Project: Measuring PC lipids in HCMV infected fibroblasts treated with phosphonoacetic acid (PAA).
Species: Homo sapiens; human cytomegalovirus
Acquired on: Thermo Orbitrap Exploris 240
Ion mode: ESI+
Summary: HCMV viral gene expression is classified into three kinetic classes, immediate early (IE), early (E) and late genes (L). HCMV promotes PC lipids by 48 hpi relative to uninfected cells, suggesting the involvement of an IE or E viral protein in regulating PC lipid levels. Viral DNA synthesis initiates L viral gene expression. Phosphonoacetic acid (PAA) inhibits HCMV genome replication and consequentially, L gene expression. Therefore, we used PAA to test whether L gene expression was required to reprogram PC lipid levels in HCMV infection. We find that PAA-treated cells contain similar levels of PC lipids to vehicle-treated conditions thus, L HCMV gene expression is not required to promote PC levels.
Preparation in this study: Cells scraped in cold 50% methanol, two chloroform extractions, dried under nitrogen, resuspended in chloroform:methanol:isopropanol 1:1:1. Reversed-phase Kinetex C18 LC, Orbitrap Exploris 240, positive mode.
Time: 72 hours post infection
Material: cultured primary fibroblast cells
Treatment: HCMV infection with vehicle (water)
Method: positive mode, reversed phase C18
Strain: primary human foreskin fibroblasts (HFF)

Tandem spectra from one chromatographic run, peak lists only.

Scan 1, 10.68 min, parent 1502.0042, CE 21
[1501.9971,100%] [274.9696,16%] [899.4753,10%] [704.5211,5%] [484.5618,5%] [424.3768,5%] [154.3123,5%] [461.6588,5%] [604.5364,5%] [249.5373,5%] [588.2045,5%] [507.7933,5%] [501.6536,4%]

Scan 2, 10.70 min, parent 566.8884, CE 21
[311.3136,100%] [158.9642,89%] [283.2821,82%] [310.3099,79%] [328.3407,75%] [310.3301,74%] [327.3372,66%] [282.2792,62%] [281.2949,60%] [282.2974,56%] [299.3058,47%] [430.9123,46%] [61.0192,37%] [230.2557,36%] [177.0948,35%] [494.3190,34%] [227.9686,33%]

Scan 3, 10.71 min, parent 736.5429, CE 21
[736.5422,100%] [607.3917,14%] [663.4524,10%] [551.3278,9%] [495.2664,6%] [271.0262,2%] [682.8250,2%] [140.0651,2%] [115.8911,2%]

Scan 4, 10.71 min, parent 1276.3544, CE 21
[355.0699,100%] [221.0844,72%] [299.0621,67%] [429.0886,45%] [239.0950,39%] [281.0514,38%] [149.0449,37%] [359.0284,37%] [225.0431,35%] [356.0693,34%] [415.0361,27%] [341.0182,26%] [295.1029,18%] [430.0899,17%] [360.0280,16%] [1260.3330,16%] [300.0625,14%] [167.0553,13%] [285.0094,13%] [416.0355,12%] [222.0844,12%] [282.0511,11%]

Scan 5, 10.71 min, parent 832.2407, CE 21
[832.2387,100%] [355.0703,48%] [239.0953,12%] [299.0619,12%] [281.0508,12%] [221.0846,11%] [415.0383,11%] [359.0301,8%] [184.0732,7%] [209.9471,7%] [285.0096,6%] [820.6682,6%] [144.9781,5%] [426.3307,5%] [265.0040,5%]

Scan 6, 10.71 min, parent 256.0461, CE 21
[256.0461,100%] [194.0092,64%] [88.0758,9%] [125.1073,8%]

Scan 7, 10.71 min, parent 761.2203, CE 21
[184.0732,100%] [761.2213,34%] [185.0767,8%] [80.9478,4%] [301.0597,4%] [599.0342,4%] [299.0619,4%] [347.3928,4%] [300.0621,3%] [527.3946,3%]

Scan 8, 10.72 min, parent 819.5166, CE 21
[156.1750,100%] [102.1278,46%] [755.8742,43%] [800.9138,41%] [102.1144,40%] [252.0550,39%]

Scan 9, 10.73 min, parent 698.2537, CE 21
[698.2535,100%] [221.0842,43%] [369.1217,37%] [239.0952,31%] [102.1277,28%] [295.1029,25%] [547.8014,24%] [281.0512,22%] [377.4270,22%] [549.2802,21%] [116.0371,21%] [78.9351,20%] [578.4014,19%] [299.0627,19%] [512.3999,19%] [160.1604,18%]

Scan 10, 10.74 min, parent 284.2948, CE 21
[284.2946,100%] [284.0562,1%]

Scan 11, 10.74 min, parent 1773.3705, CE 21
[203.0850,100%] [1010.6348,25%] [1328.3694,25%] [961.7286,24%] [461.9431,22%] [287.8217,22%] [542.8264,21%] [360.7011,20%] [447.5200,20%]

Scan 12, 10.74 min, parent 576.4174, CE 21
[88.1120,100%] [102.1278,64%] [576.4164,26%] [329.0264,14%]

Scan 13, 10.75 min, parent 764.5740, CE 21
[102.1277,100%] [764.5743,39%]

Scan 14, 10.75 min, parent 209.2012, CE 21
[209.2012,100%] [149.0234,5%] [167.0338,1%]

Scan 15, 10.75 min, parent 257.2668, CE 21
[257.2669,100%] [195.0127,3%] [196.0047,1%] [209.2235,1%] [128.9123,1%] [160.8932,1%]

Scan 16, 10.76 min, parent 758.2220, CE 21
[758.2214,100%] [299.0611,24%] [415.0369,18%] [184.0735,14%] [429.0878,13%] [359.0285,12%] [281.0508,12%] [355.0704,11%] [503.1063,10%] [149.0450,9%] [239.0949,9%] [221.0841,7%] [341.0179,6%] [225.0427,4%] [167.0559,3%] [674.9006,3%] [501.8098,3%] [295.1026,3%] [720.4752,3%] [623.2203,3%] [193.7962,3%] [560.1300,2%]

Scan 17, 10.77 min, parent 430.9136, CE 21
[158.9640,100%] [430.9147,20%] [60.0809,10%] [64.9774,9%] [318.0933,4%] [191.8058,4%] [369.2956,4%] [58.0855,4%] [261.2903,3%] [201.0237,3%]

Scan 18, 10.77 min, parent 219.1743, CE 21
[219.1743,100%] [118.8937,2%] [64.9095,2%]

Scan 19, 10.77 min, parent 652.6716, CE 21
[88.1120,100%] [652.6724,38%] [565.5641,13%] [636.5304,8%] [397.9948,7%] [155.8050,6%] [121.0020,6%] [150.0717,6%]

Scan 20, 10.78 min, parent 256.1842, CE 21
[256.1841,100%] [194.0093,5%] [125.1071,1%]

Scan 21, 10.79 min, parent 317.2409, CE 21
[102.1277,100%] [294.1721,11%] [312.8151,10%] [63.9490,10%] [118.8592,10%] [258.0851,9%]

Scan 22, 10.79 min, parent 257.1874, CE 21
[257.1875,100%] [195.0127,2%] [125.1076,2%] [194.0092,2%] [196.0054,2%] [151.0820,1%] [229.8957,1%] [69.9974,1%] [94.1176,1%] [129.8448,1%] [120.0631,1%] [118.9658,1%]

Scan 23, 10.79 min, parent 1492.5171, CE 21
[1394.1870,100%] [312.9915,49%] [697.8286,45%] [317.0052,45%] [342.3874,44%]

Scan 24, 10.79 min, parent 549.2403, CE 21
[170.7913,100%] [368.7508,99%] [100.8840,97%] [191.1928,92%] [130.9983,77%]

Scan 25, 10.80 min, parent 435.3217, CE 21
[435.3255,100%] [368.6606,29%] [178.9100,22%] [151.8569,21%]

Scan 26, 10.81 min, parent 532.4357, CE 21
[142.1226,100%] [256.7534,42%] [249.2853,35%] [254.1330,35%] [123.0313,34%] [309.9069,32%] [146.8257,31%] [355.7798,30%]

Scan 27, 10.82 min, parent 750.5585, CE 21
[88.1120,100%] [750.5582,63%]

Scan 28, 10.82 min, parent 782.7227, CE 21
[102.1277,100%] [782.7266,71%] [184.0734,67%] [88.1119,47%] [656.8822,44%] [154.0210,43%] [471.7286,43%] [757.9188,41%] [300.8685,40%]

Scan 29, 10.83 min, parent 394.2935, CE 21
[209.1174,100%] [150.0267,95%] [394.2986,76%] [389.2864,68%] [282.0624,62%] [248.2797,56%] [97.0743,56%]

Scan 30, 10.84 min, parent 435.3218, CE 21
[203.0853,100%] [164.9205,30%] [167.0341,23%] [209.1176,18%] [104.1177,17%] [314.1782,17%] [164.9296,17%] [391.4215,17%] [79.0209,16%] [250.1201,16%] [124.8473,16%]

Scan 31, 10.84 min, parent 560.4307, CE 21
[158.9641,100%] [170.1539,49%] [417.0662,38%]

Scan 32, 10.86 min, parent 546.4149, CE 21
[156.1385,100%] [101.0761,55%] [220.9570,52%] [434.0880,51%] [78.0704,50%] [86.8711,46%]

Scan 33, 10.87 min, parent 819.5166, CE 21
[156.1745,100%] [244.7231,71%] [167.9238,65%] [331.2531,62%]

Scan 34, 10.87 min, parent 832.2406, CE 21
[832.2391,100%] [355.0696,52%] [299.0620,22%] [415.0369,16%] [429.0895,14%] [221.0844,13%] [281.0505,11%] [239.0951,10%] [359.0302,9%] [184.0732,8%] [341.0186,8%] [125.9467,8%] [170.1909,7%] [813.8951,7%] [285.0103,7%] [90.9943,7%] [225.0426,6%] [137.8921,6%] [205.1746,6%] [287.2589,6%] [238.0763,6%]

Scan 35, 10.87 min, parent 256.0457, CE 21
[256.0462,100%] [194.0094,72%] [125.1073,9%]

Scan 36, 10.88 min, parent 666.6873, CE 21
[102.1277,100%] [565.5660,22%] [666.6884,16%] [610.3998,7%] [310.3088,7%] [157.9174,6%] [217.8589,6%] [255.2123,6%] [365.7980,6%] [84.9815,6%] [100.9108,6%] [420.3265,6%] [168.9646,5%] [112.9933,5%] [292.0358,5%]

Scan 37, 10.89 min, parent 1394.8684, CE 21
[1026.0106,100%] [1253.7434,98%] [1315.5125,94%] [144.9231,89%] [377.2446,87%] [590.7729,85%] [277.0829,78%] [251.2663,77%] [309.6667,76%] [375.1375,75%]

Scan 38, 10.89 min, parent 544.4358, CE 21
[227.0837,100%] [158.9643,57%] [436.9287,57%] [442.1209,50%]

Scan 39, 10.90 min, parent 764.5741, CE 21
[102.1277,100%] [764.5743,39%]

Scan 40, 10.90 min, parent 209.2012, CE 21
[209.2011,100%] [149.0233,5%] [167.0339,1%]

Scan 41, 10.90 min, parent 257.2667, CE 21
[257.2669,100%] [195.0125,3%] [196.0053,2%] [194.0096,1%] [126.1106,1%] [51.9464,1%] [82.9827,1%] [187.9615,1%]

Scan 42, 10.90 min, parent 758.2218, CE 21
[758.2211,100%] [299.0614,30%] [184.0735,16%] [359.0290,14%] [281.0502,14%] [429.0872,14%] [355.0706,12%] [415.0364,12%] [149.0449,11%] [503.1074,11%] [221.0844,9%] [341.0174,7%] [239.0948,7%] [225.0434,4%] [449.5014,3%] [326.9640,3%] [507.0785,3%] [96.8797,3%] [474.8993,2%]

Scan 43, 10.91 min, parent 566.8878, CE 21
[311.3146,100%] [328.3395,94%] [300.3089,76%] [283.2822,74%] [158.9638,65%] [282.2789,63%] [310.3103,59%] [281.2953,44%] [430.9116,42%] [327.3363,41%] [299.3052,39%] [374.0743,29%] [83.9293,28%] [198.1037,28%] [270.0717,27%] [190.0675,26%] [328.1477,26%] [194.8390,25%]

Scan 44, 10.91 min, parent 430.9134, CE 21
[158.9641,100%] [430.9152,16%] [64.9775,10%] [60.0809,10%] [98.9841,7%] [281.7667,4%] [132.0924,4%] [428.3090,3%] [208.9523,3%] [66.0680,3%]

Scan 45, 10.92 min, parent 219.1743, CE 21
[219.1742,100%] [71.9750,2%] [74.0625,2%]

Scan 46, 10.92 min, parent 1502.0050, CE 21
[1502.0043,100%] [899.4767,28%] [603.5356,17%] [881.4644,16%] [278.9402,9%] [296.9508,6%] [179.7647,3%] [560.5104,3%] [398.5757,3%] [295.2164,3%] [424.5288,2%]

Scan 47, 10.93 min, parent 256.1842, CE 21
[256.1840,100%] [194.0093,5%] [125.1073,1%] [88.0757,1%]

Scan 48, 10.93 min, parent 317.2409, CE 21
[102.1278,100%] [289.0795,10%] [227.0285,10%] [167.0251,10%] [207.1615,9%]

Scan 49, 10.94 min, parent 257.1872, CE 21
[257.1876,100%] [196.0054,3%] [195.0130,2%] [63.0497,1%] [115.1131,1%]

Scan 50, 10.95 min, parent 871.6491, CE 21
[209.2012,100%] [854.4405,9%] [687.6286,8%] [141.0100,8%] [226.0844,8%] [483.6835,8%]

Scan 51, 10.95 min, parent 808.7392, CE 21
[808.7401,100%] [661.8350,29%] [112.0518,26%]

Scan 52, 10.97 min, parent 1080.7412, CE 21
[549.7808,100%] [209.1159,92%] [165.8033,92%] [737.3239,85%] [475.1178,81%] [217.0115,79%]

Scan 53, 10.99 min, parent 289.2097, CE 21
[88.1120,100%] [201.9526,16%] [119.9141,15%] [100.0281,15%] [225.9930,14%]

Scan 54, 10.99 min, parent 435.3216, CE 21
[435.3253,100%] [380.5588,27%] [59.6417,24%] [54.9918,24%] [84.3900,22%] [76.3986,22%] [216.4888,22%] [129.2605,22%] [97.2368,21%] [52.2884,21%] [86.8177,21%] [191.6572,20%]

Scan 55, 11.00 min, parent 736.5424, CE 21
[736.5422,100%] [663.4521,18%] [551.3266,12%] [607.3892,9%] [495.2635,6%] [202.0666,5%] [316.7361,3%] [152.1910,3%] [184.0737,3%] [366.3314,3%] [373.6802,3%] [638.9344,3%] [187.1509,3%] [304.2943,3%] [393.8559,3%] [187.0564,3%] [159.1259,2%] [329.2023,2%]

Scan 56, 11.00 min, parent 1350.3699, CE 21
[1350.3719,100%] [355.0698,28%] [221.0844,19%] [299.0616,16%] [429.0891,16%] [359.0288,14%] [281.0511,13%] [225.0429,10%] [239.0946,10%] [341.0179,10%] [415.0359,9%] [149.0446,9%] [295.1038,6%] [285.0098,5%] [503.1070,3%] [400.9839,3%] [344.9755,3%] [1333.3450,2%] [489.0552,2%] [227.0223,2%] [356.0685,2%] [577.1325,1%]

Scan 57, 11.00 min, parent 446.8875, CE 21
[149.0235,100%] [174.9378,97%] [76.0871,68%] [320.9644,65%] [212.2678,56%] [161.1925,55%] [153.9376,53%] [63.0615,51%]

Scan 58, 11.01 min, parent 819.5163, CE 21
[409.9902,100%] [112.1355,99%] [310.1497,97%] [156.1754,94%] [271.1453,86%] [130.9005,84%] [398.4371,78%] [180.2245,76%] [124.0885,75%]

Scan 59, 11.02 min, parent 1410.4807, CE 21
[1164.6757,100%] [767.5654,96%] [993.6249,88%] [1088.7512,88%] [375.8100,81%] [1070.5754,74%]

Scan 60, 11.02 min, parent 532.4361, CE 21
[142.1227,100%] [476.3997,33%] [397.1256,28%] [444.3569,24%] [60.0382,22%] [492.2234,21%]
